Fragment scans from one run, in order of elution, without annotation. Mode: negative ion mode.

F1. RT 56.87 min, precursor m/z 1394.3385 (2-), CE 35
peak 1373.8594 I=100

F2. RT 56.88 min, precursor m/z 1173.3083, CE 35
peak 921.9772 I=61
peak 1037.2710 I=41
peak 1084.9835 I=100
peak 1129.1526 I=29

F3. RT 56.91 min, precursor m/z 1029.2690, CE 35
peak 625.3104 I=100

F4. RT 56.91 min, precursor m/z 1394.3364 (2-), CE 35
peak 1354.2031 I=100

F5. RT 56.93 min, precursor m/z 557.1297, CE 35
peak 349.2454 I=2
peak 471.2666 I=3
peak 513.1131 I=100

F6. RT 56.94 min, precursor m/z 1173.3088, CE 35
peak 529.4977 I=48
peak 614.9664 I=52
peak 1085.1001 I=100
peak 1129.6875 I=44
peak 1153.9663 I=44

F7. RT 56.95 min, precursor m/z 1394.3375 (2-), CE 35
peak 1353.8666 I=100

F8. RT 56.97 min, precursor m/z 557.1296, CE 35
peak 471.2601 I=4
peak 513.0927 I=100

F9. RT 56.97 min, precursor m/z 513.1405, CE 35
peak 162.9931 I=44
peak 325.1674 I=5
peak 349.1611 I=100
peak 367.1631 I=3
peak 469.1768 I=34

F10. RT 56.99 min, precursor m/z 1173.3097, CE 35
peak 1084.6804 I=100
peak 1086.7976 I=32
peak 1128.7083 I=45

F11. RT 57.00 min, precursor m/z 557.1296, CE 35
peak 471.1745 I=3
peak 513.1076 I=100

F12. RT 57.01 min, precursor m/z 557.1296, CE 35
peak 471.1669 I=3
peak 513.1381 I=100
peak 514.1884 I=7

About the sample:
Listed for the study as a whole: Petroselinum crispum, blank sample
MS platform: LTQ-FT (Thermo Fisher Scientific)
This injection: cultivar: Paramount; organism: Petroselinum crispum; treatment: greenhouse grown, 15N labeled
Title: LC-MS analysis of parsley
Repository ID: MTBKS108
